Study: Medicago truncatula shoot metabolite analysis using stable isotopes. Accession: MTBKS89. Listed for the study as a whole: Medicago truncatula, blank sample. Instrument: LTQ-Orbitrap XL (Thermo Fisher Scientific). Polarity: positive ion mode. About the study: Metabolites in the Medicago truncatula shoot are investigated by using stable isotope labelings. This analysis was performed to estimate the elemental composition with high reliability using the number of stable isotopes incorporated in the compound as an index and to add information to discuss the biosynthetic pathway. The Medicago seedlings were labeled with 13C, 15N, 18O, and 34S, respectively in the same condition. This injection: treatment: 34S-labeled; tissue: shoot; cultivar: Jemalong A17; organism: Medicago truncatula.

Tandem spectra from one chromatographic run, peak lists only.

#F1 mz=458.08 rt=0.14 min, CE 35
310.19 100

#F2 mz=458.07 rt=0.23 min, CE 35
293.44 100

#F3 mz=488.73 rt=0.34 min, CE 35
163.40 100

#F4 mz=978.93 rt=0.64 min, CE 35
555.21 100

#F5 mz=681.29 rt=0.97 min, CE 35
531.12 100

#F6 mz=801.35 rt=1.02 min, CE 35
783.34 100
537.53 77
793.21 64
677.75 55
659.13 22

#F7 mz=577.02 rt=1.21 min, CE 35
562.22 100

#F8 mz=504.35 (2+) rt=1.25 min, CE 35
888.13 100

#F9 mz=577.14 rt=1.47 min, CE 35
275.43 100

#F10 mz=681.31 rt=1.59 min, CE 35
249.47 100

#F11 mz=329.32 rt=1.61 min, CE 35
328.84 100

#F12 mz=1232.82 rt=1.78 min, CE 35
497.19 100

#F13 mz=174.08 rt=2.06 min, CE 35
131.29 100

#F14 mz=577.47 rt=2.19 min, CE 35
329.40 100

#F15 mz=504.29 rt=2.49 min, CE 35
405.59 100

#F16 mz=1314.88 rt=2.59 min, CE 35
1276.54 100

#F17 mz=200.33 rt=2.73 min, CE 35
199.14 100

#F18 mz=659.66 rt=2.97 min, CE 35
226.03 100

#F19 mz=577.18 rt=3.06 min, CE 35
291.81 100

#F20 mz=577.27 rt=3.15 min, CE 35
312.89 100

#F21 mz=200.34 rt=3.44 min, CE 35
153.82 100
139.00 80

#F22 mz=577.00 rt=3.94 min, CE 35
314.40 100

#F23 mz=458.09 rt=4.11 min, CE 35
175.90 100

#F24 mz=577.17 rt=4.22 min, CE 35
242.01 100

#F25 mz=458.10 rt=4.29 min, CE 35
197.56 100

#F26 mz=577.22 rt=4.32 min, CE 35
453.34 100

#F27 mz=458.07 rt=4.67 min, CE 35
385.16 100

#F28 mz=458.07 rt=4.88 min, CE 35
123.04 100

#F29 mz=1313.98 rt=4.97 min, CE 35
1174.81 100
1135.19 33

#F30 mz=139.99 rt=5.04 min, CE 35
97.93 100
98.96 91
120.99 15
119.22 14
121.99 13
95.99 13
97.04 12
118.24 11
126.82 9
123.00 9
125.84 9
120.09 8
128.65 7
129.73 6
127.75 6
113.98 6
95.00 6
111.04 5
111.98 4
117.22 4
99.84 4
100.97 4

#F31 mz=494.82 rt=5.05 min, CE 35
453.80 100
449.13 23
476.60 13
471.47 11
448.26 10
477.23 7
481.04 7
430.14 7
450.35 6
475.20 6
359.01 6
469.06 5
433.20 5
424.62 5
426.48 5
454.63 4
365.36 4
452.70 4
416.31 4
427.15 3
473.29 3
403.66 3

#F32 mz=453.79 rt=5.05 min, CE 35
363.94 100
435.36 94
408.07 34
434.05 31
407.12 29
409.04 26
423.38 24
439.17 24
433.06 19
453.56 19
394.16 19
323.64 18
188.17 18
318.79 14
429.12 13
382.08 12
335.17 12
373.27 11
440.03 10
445.27 10
391.19 10
283.49 10

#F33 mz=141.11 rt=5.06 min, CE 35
123.02 100
98.95 23
96.95 22
97.96 21
124.00 18
113.10 14
95.05 10
120.23 10
99.96 9
129.24 7
100.90 6
125.96 5
70.94 4
112.22 4
141.05 4
132.17 3
83.05 3
69.86 3
96.01 3
126.72 2

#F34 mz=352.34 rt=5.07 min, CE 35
330.12 100
312.32 79
311.71 31
329.40 30
261.27 15
335.13 13
307.12 5
127.00 2

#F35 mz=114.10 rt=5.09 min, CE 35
71.95 100
96.98 23
59.95 13
84.94 2

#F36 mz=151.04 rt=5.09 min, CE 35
110.08 100
127.99 6
132.99 2

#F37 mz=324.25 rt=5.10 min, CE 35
131.10 100
261.04 69
260.38 18
283.29 7
306.07 6
300.78 3
259.31 2

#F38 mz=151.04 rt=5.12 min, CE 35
110.08 100
127.96 7
133.01 4

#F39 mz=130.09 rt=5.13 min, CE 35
83.99 100

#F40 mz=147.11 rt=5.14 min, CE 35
130.00 100
84.02 2

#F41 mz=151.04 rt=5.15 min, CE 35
110.06 100
128.00 6
133.01 4

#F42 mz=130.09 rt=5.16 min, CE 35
84.01 100

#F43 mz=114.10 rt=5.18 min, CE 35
71.99 100
97.01 20
60.03 14
55.96 2

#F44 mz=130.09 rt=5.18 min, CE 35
83.99 100

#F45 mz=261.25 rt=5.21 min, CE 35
243.18 100
244.20 71
129.12 37
131.11 35
226.10 31
220.06 29
225.15 16
233.20 15
219.10 15
247.30 14
215.22 12
193.14 10
205.30 8
84.03 8
147.11 8
213.30 7
179.27 7
129.95 6
252.07 6
217.13 6
232.16 5
208.96 5

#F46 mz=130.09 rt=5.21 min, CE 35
83.98 100

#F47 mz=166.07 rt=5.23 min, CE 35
102.02 100

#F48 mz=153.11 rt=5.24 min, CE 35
111.00 100
135.09 17
136.15 17
111.98 15
109.08 7
64.93 6
95.10 5
125.13 3
93.00 3
107.17 3

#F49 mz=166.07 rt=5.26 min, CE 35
101.96 100

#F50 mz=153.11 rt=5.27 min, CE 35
111.02 100
136.06 16
135.11 11
111.97 7
109.09 6
64.87 4
95.01 4
107.02 4
125.02 3

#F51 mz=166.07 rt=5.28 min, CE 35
102.03 100

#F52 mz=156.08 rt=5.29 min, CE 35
110.06 100
95.07 3

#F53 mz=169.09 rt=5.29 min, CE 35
122.89 100
152.08 91
151.11 47
109.01 45
128.10 30
127.05 12
141.09 11
95.06 5
125.11 5
146.01 5
111.12 5
124.00 3
81.09 3
126.02 3
140.06 2
110.12 2

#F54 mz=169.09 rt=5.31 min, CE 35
122.85 100
152.13 57
151.06 37
109.07 33
126.94 16
128.01 12
141.10 11
69.99 3
80.99 3
146.05 3
124.03 3

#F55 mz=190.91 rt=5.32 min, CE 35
122.86 100

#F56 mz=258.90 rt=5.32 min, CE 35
122.85 100
190.87 73

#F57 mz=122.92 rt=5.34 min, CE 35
95.03 100
81.02 10
122.97 10
79.08 3
113.90 2

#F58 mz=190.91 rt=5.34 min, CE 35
122.90 100

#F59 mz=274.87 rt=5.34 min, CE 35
190.92 100
206.86 56
122.89 35

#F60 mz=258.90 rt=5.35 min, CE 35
122.83 100
190.88 75
174.92 2

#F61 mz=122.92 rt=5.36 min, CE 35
94.97 100
81.00 26

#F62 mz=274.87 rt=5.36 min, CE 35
190.99 100
206.89 59
122.91 37

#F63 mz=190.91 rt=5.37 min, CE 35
122.92 100
